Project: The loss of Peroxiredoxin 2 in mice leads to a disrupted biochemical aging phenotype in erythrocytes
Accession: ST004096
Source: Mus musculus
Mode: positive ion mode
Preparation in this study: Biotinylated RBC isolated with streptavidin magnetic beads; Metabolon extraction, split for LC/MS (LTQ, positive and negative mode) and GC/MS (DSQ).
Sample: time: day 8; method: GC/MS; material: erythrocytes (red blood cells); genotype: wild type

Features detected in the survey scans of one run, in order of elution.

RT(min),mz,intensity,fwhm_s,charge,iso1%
16.72,118.9,1.1e5,1,-,-
16.72,430.2,9.0e4,4,-,-
16.73,221.2,2.0e5,24,-,-
16.73,428.9,1.4e5,3,-,-
16.73,339.4,8.2e4,2,-,-
16.73,132.6,1.2e5,2,-,-
16.73,146.1,9.7e4,4,-,-
16.73,203.8,9.4e4,3,-,-
16.73,135.1,1.1e5,5,-,-
16.74,354.7,7.7e4,3,-,-
16.74,179.1,7.0e4,3,-,-
16.75,295.2,7.9e4,3,-,-
16.75,77.1,7.0e4,6,-,-
16.75,205.5,1.7e5,8,-,-
16.75,328.1,6.5e4,5,-,-
16.75,97.0,6.3e4,1,-,-
16.75,55.1,6.0e4,4,-,-
16.75,340.1,1.2e5,2,-,-
16.76,163.1,1.1e5,3,-,-
16.76,268.2,6.3e4,2,-,-
16.76,190.3,8.7e4,3,-,-
16.76,77.9,7.5e4,6,-,-
16.77,356.2,7.9e4,3,-,-
16.77,299.0,7.1e4,2,-,-
16.77,324.1,6.5e4,1,-,-
16.78,71.7,1.1e5,1,-,-
16.79,103.1,6.4e4,1,-,-
16.79,194.1,7.5e4,3,-,-
16.80,269.2,7.4e4,2,-,-
16.80,133.9,6.2e4,2,-,-
16.80,429.2,1.9e5,6,-,-
16.80,96.8,1.1e5,5,-,-
16.80,145.1,7.4e4,1,-,-
16.80,222.1,7.3e4,2,-,-
16.80,205.0,1.6e5,5,-,-
16.80,103.5,6.1e4,2,-,-
16.81,210.1,9.8e4,3,-,-
16.82,103.0,6.6e4,2,-,-
16.82,96.0,2.6e5,13,-,-
16.82,146.6,2.2e5,4,-,-
16.82,177.0,1.2e5,10,-,-
16.82,415.4,8.0e4,1,-,-
16.82,134.7,7.0e4,2,-,-
16.82,399.1,6.8e4,1,-,-
16.83,72.3,2.6e5,1,-,-
16.83,249.1,8.1e4,5,-,-
16.83,131.1,7.9e4,3,-,-
16.83,284.1,6.4e4,2,-,-
16.83,293.2,6.3e4,1,-,-
16.84,205.4,2.2e5,5,-,-
16.84,266.2,7.9e4,5,-,-
16.84,355.1,1.9e5,2,-,-
16.84,203.2,6.0e4,2,-,-
16.85,415.0,1.0e5,7,-,-
16.85,356.2,8.2e4,4,-,-
16.85,269.2,7.1e4,2,-,-
16.85,190.4,1.4e5,4,-,-
16.85,77.1,8.8e4,1,-,-
16.85,55.1,5.9e4,2,-,-
16.86,283.1,1.9e5,8,-,-
16.86,415.8,6.8e4,2,-,-
16.86,339.0,6.7e4,1,-,-
16.87,265.1,1.9e5,5,-,-
16.87,340.0,9.0e4,5,-,-
16.87,189.2,8.5e4,2,-,-
16.87,340.5,1.3e5,1,-,-
16.87,295.3,7.9e4,1,-,-
16.87,399.1,6.0e4,3,-,-
16.88,326.9,1.6e5,2,-,-
16.88,249.1,1.1e5,1,-,-
16.88,179.2,5.9e4,2,-,-
16.89,72.3,2.0e5,3,-,-
16.89,135.1,1.3e5,2,-,-
16.89,430.1,9.5e4,4,-,-
16.90,204.1,6.5e4,2,-,-
16.90,354.6,8.9e4,2,-,-
16.90,327.7,6.6e4,3,-,-
16.90,313.0,6.5e4,1,-,-
16.90,59.1,1.1e5,4,-,-
16.90,401.1,6.6e4,3,-,-
16.91,176.9,9.9e4,2,-,-
16.91,189.2,8.4e4,1,-,-
16.91,203.6,7.7e4,4,-,-
16.91,204.6,7.3e4,2,-,-
16.91,295.2,6.6e4,2,-,-
16.91,197.0,7.5e4,2,-,-
16.92,219.1,7.0e4,2,-,-
16.92,205.9,2.6e5,3,-,-
16.92,163.0,6.7e4,5,-,-
16.92,222.2,8.4e4,1,-,-
16.93,280.3,1.8e5,5,-,-
16.93,253.1,6.7e4,6,-,-
16.94,339.4,9.4e4,3,-,-
16.94,95.4,6.8e4,2,-,-
16.95,429.4,1.3e5,2,-,-
16.95,146.2,1.1e5,2,-,-
16.95,326.0,9.5e4,12,-,-
16.95,188.8,7.2e4,3,-,-
16.95,72.3,2.1e5,2,-,-
16.95,340.0,9.3e4,4,-,-
